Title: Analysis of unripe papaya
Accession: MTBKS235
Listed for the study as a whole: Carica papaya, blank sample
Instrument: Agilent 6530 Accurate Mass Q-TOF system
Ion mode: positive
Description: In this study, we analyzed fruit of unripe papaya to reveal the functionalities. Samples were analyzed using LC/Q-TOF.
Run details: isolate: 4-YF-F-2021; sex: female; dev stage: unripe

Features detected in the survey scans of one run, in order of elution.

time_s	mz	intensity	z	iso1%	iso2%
1863	261.205	1.5e3	-	-	-
1864	107.071	1.9e3	-	-	-
1864	461.329	1.8e3	-	-	-
1864	477.299	1.3e3	-	-	-
1865	465.281	4.0e3	-	-	-
1865	481.254	2.2e3	-	-	-
1865	193.154	1.4e3	-	-	-
1867	172.097	1.8e3	-	-	-
1867	130.050	1.5e3	-	-	-
1867	396.330	1.5e3	-	-	-
1870	466.335	4.0e3	-	-	-
1870	285.333	2.5e3	-	-	-
1870	457.276	2.7e3	1	26	-
1870	493.347	3.9e3	1	29	-
1871	473.250	1.8e3	-	-	-
1871	257.191	1.7e3	-	-	-
1871	455.328	1.6e3	-	-	-
1871	89.060	1.4e3	-	-	-
1871	317.196	2.6e3	1	29	-
1871	155.071	1.6e3	-	-	-
1872	285.330	1.6e3	-	-	-
1872	427.311	1.6e3	-	-	-
1873	235.168	2.4e3	-	-	-
1873	59.057	1.3e3	-	-	-
1874	296.230	1.9e3	-	-	-
1875	317.204	1.3e3	-	-	-
1875	277.215	2.8e3	-	-	-
1875	410.345	1.6e3	-	-	-
1876	249.185	1.7e3	-	-	-
1880	311.164	3.9e3	1	32	-
1880	484.380	1.4e3	-	-	-
1880	130.049	1.5e3	-	-	-
1881	783.575	1.3e3	-	-	-
1883	366.318	1.3e3	-	-	-
1884	332.327	1.3e3	-	-	-
1886	391.282	1.5e3	-	-	-
1886	440.356	1.3e3	-	-	-
1886	460.325	3.5e3	1	34	14
1886	114.091	2.0e3	-	-	-
1886	270.167	1.3e3	-	-	-
1887	322.288	1.5e3	-	-	-
1887	465.282	1.3e3	-	-	-
1887	427.312	1.4e3	-	-	-
1887	666.432	1.6e3	-	-	-
1888	339.232	1.5e3	-	-	-
1889	396.329	1.3e3	-	-	-
1890	130.050	1.3e3	-	-	-
1891	277.214	2.4e3	-	-	-
1891	172.097	1.8e3	-	-	-
1891	270.171	1.4e3	-	-	-
1891	304.298	1.3e3	-	-	-
1891	261.240	1.5e3	-	-	-
1892	317.204	1.3e3	-	-	-
1893	296.230	2.2e3	-	-	-
1894	399.249	2.9e3	-	-	-
1894	172.099	1.6e3	-	-	-
1896	149.024	1.3e3	-	-	-
1896	397.379	1.8e3	1	37	-
1896	127.024	1.4e3	-	-	-
1897	399.247	1.9e3	-	-	-
1897	172.097	1.7e3	-	-	-
1898	240.133	1.4e3	-	-	-
1899	261.240	2.4e3	-	-	-
1899	279.158	1.3e3	-	-	-
1900	299.183	1.8e3	-	-	-
1900	314.339	1.5e3	-	-	-
1900	440.396	1.6e3	1	39	-
1901	298.270	2.0e3	-	-	-
1901	117.092	1.3e3	-	-	-
1902	331.266	1.4e3	-	-	-
1903	240.133	1.3e3	-	-	-
1903	344.277	1.7e3	-	-	-
1903	158.081	1.3e3	-	-	-
1906	228.195	2.5e3	-	-	-
1906	331.265	1.5e3	-	-	-
1907	293.174	2.2e3	-	-	-
1907	313.237	2.2e3	-	-	-
1907	172.097	1.8e3	-	-	-
1908	784.579	1.8e3	-	-	-
1909	344.277	1.8e3	-	-	-
1910	172.098	1.7e3	-	-	-
1912	117.092	1.3e3	-	-	-
1912	440.356	1.3e3	-	-	-
1913	481.254	1.9e3	-	-	-
1913	425.288	1.8e3	-	-	-
1913	298.271	1.7e3	-	-	-
1914	280.260	1.5e3	-	-	-
1914	420.317	1.3e3	-	-	-
1915	466.286	1.4e3	-	-	-
1915	344.277	1.4e3	-	-	-
1916	149.023	1.4e3	-	-	-
1918	59.057	1.6e3	-	-	-
1918	207.171	1.5e3	-	-	-
1919	260.192	1.7e3	-	-	-
1919	279.158	1.7e3	-	-	-
1919	185.116	1.7e3	-	-	-
1919	207.167	1.4e3	-	-	-
1919	327.380	1.4e3	-	-	-
1920	284.329	1.4e3	-	-	-
1920	290.229	1.3e3	-	-	-
1920	240.131	1.4e3	-	-	-
1921	449.328	1.3e3	-	-	-
1921	260.195	1.7e3	-	-	-
1922	279.156	1.8e3	-	-	-
1922	353.211	2.2e3	1	31	-
1924	391.284	1.5e3	-	-	-
1925	427.067	1.7e3	-	-	-
1925	149.041	3.0e3	-	-	-
1925	207.031	1.6e3	-	-	-
1925	372.346	1.4e3	-	-	-
1926	420.153	3.5e3	1	38	-
1926	207.162	1.3e3	-	-	-
1926	411.093	1.6e3	1	38	-
1926	167.055	2.7e3	-	-	-
1926	355.073	2.4e3	-	-	-
1926	281.050	2.0e3	-	-	-
1926	381.107	1.6e3	-	-	-
1926	401.205	1.6e3	-	-	-
1927	365.135	3.2e3	-	-	-
1927	240.131	1.3e3	-	-	-
1927	361.183	1.8e3	-	-	-
1928	59.058	1.4e3	-	-	-
1929	391.284	1.8e3	-	-	-
1930	714.545	1.6e3	-	-	-
1930	427.308	1.4e3	-	-	-
1932	405.299	1.3e3	-	-	-
1933	130.050	1.7e3	-	-	-
1934	228.198	2.4e3	-	-	-
1934	270.169	1.3e3	-	-	-
1935	269.244	1.4e3	-	-	-
1936	118.087	1.3e3	-	-	-
1936	59.056	1.6e3	-	-	-
1938	59.058	1.8e3	-	-	-
1938	420.315	1.8e3	-	-	-
1939	392.268	2.4e3	-	-	-
1939	378.246	1.7e3	-	-	-
1939	383.203	1.4e3	-	-	-
1940	391.282	1.8e3	-	-	-
1940	228.197	2.6e3	-	-	-
1941	431.389	2.1e3	-	-	-
1941	297.240	1.5e3	-	-	-
1941	431.393	1.9e3	-	-	-
1942	507.365	1.6e3	-	-	-
1943	261.109	2.9e3	-	-	-
1944	172.097	2.6e3	-	-	-
1945	240.132	1.3e3	-	-	-
1946	117.091	1.4e3	-	-	-
1947	130.158	1.4e3	-	-	-
1947	230.246	1.4e3	-	-	-
1947	485.359	1.5e3	-	-	-
1948	572.387	1.6e3	-	-	-
1949	230.241	1.6e3	-	-	-
1952	57.071	2.6e3	-	-	-
1952	343.152	1.3e3	-	-	-
1953	391.282	1.9e3	-	-	-
1953	278.248	3.8e3	-	-	-
1954	424.360	1.3e3	1	44	-
1954	391.286	1.9e3	-	-	-
1955	463.345	2.3e3	2	50	-
1956	297.241	2.3e3	-	-	-
1957	463.339	1.6e3	-	-	-
1958	405.298	1.4e3	-	-	-
1958	151.030	1.4e3	-	-	-
1959	121.031	2.7e3	-	-	-
1959	441.325	1.3e3	-	-	-
1960	324.217	1.3e3	-	-	-
1960	59.059	2.3e3	-	-	-
1960	151.028	1.4e3	-	-	-
1961	228.196	1.9e3	-	-	-
1961	172.099	1.5e3	-	-	-
1962	679.320	1.4e3	-	-	-
1962	304.295	1.3e3	-	-	-
1964	441.330	1.9e3	2	48	-
1964	441.324	2.5e3	-	-	-
1964	321.167	2.3e3	-	-	-
1965	171.148	2.6e3	-	-	-
1966	278.250	1.6e3	-	-	-
1966	130.050	1.5e3	-	-	-
1968	273.185	1.8e3	-	-	-
1968	420.317	2.4e3	-	-	-
1968	172.095	1.9e3	-	-	-
1969	284.328	1.3e3	-	-	-
1970	278.248	2.5e3	-	-	-
1970	297.241	1.4e3	-	-	-
1971	312.360	1.5e3	-	-	-
1972	405.298	1.3e3	-	-	-
1973	205.136	1.3e3	-	-	-
1973	556.450	1.3e3	-	-	-
1976	368.423	1.4e3	-	-	-
1976	172.097	2.2e3	-	-	-
1978	228.196	2.6e3	1	26	-
1979	130.051	1.6e3	-	-	-
1980	193.143	1.3e3	-	-	-
1980	432.308	2.1e3	-	-	-
1980	205.136	1.5e3	-	-	-
1981	337.216	3.1e3	-	-	-
1981	722.338	2.5e3	2	71	-
1982	459.320	1.6e3	-	-	-
1982	368.426	1.5e3	-	-	-
1984	732.540	1.6e3	-	-	-
